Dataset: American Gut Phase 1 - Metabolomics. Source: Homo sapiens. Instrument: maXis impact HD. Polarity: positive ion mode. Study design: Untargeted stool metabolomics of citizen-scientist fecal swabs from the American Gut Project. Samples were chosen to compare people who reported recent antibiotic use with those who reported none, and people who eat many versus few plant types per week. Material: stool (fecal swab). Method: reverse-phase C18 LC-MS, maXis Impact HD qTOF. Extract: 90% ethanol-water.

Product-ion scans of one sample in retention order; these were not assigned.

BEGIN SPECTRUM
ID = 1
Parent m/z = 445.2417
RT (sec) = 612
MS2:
80.9441 -> I=4
99.0487 -> I=5
107.9686 -> I=4
153.0513 -> I=4
207.0327 -> I=5
211.1548 -> I=3
223.0625 -> I=4
226.0773 -> I=5
384.2766 -> I=5
399.2336 -> I=12
400.2584 -> I=5
401.2474 -> I=4
439.4141 -> I=3
442.4272 -> I=4
443.2841 -> I=8
443.3345 -> I=9
443.3838 -> I=6
445.2428 -> I=100
END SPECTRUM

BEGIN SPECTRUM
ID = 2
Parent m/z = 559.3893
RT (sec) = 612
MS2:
87.0442 -> I=100
135.0800 -> I=55
177.1132 -> I=47
200.9565 -> I=48
203.1820 -> I=44
245.1566 -> I=41
274.9867 -> I=45
361.3039 -> I=38
371.2075 -> I=48
395.1673 -> I=44
458.2779 -> I=35
461.3489 -> I=35
515.2996 -> I=50
516.3442 -> I=38
530.2610 -> I=39
557.2349 -> I=58
557.4473 -> I=67
557.5887 -> I=36
END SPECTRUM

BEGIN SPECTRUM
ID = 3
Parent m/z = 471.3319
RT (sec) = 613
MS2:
190.9023 -> I=7
199.1674 -> I=5
202.1621 -> I=8
244.9080 -> I=9
322.1596 -> I=11
468.5639 -> I=6
469.0044 -> I=7
469.3141 -> I=4
469.3520 -> I=9
469.4680 -> I=5
471.3254 -> I=100
END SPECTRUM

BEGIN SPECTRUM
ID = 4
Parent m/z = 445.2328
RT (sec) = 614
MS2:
89.0584 -> I=11
130.9176 -> I=10
141.1656 -> I=13
322.1615 -> I=13
353.2305 -> I=11
355.2497 -> I=8
365.1517 -> I=10
397.2818 -> I=10
399.2364 -> I=62
400.2516 -> I=27
401.2361 -> I=9
442.7173 -> I=11
443.2701 -> I=14
443.3372 -> I=100
END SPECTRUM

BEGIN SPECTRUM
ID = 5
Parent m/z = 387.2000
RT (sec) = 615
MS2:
338.3757 -> I=3
341.1926 -> I=14
342.2010 -> I=3
353.2822 -> I=3
385.2594 -> I=15
385.3062 -> I=18
387.1991 -> I=100
END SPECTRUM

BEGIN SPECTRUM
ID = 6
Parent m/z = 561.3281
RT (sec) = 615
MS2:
97.0970 -> I=4
124.0838 -> I=4
135.1204 -> I=5
137.1327 -> I=4
183.0596 -> I=4
225.1816 -> I=4
284.2917 -> I=4
299.3154 -> I=4
428.2638 -> I=4
487.2075 -> I=4
515.2286 -> I=5
515.3278 -> I=14
523.4622 -> I=4
557.3112 -> I=6
559.2943 -> I=7
559.3864 -> I=66
559.5102 -> I=16
561.3251 -> I=100
END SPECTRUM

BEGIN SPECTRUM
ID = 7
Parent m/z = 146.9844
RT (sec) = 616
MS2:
105.0399 -> I=4
123.9639 -> I=100
133.9588 -> I=17
END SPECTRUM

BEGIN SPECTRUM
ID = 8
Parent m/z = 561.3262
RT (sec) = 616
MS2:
153.1242 -> I=5
198.1583 -> I=7
204.2530 -> I=4
221.2253 -> I=4
245.2294 -> I=8
263.2393 -> I=8
282.2848 -> I=7
310.3266 -> I=5
400.2376 -> I=5
411.2737 -> I=7
516.3203 -> I=6
558.5072 -> I=6
559.2673 -> I=5
559.3240 -> I=8
559.3822 -> I=98
559.4578 -> I=7
559.5151 -> I=15
561.3240 -> I=100
END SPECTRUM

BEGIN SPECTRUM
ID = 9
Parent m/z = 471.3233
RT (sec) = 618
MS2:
227.1922 -> I=83
229.9740 -> I=100
293.2166 -> I=54
305.1997 -> I=61
400.4109 -> I=63
432.9998 -> I=46
468.2665 -> I=71
468.4099 -> I=90
468.5421 -> I=71
469.3596 -> I=44
469.4289 -> I=41
END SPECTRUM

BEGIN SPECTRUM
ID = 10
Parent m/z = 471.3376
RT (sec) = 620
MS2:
135.9722 -> I=82
190.8737 -> I=52
236.0607 -> I=84
238.7775 -> I=52
317.2919 -> I=50
334.2002 -> I=57
381.7896 -> I=55
423.3283 -> I=100
447.0087 -> I=59
468.3465 -> I=66
469.0872 -> I=48
469.3111 -> I=41
469.4097 -> I=68
END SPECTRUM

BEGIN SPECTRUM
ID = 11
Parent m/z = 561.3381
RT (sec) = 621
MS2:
117.0892 -> I=5
124.0887 -> I=5
165.1246 -> I=6
171.1410 -> I=8
181.1174 -> I=5
186.1629 -> I=5
280.2624 -> I=6
281.2457 -> I=5
299.3043 -> I=5
457.2780 -> I=7
464.5634 -> I=5
483.0190 -> I=8
515.3250 -> I=17
516.9648 -> I=5
558.4100 -> I=4
559.0470 -> I=6
559.3846 -> I=100
559.5389 -> I=22
END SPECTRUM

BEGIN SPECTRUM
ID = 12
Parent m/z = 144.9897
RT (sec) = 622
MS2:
121.9666 -> I=100
131.9624 -> I=11
END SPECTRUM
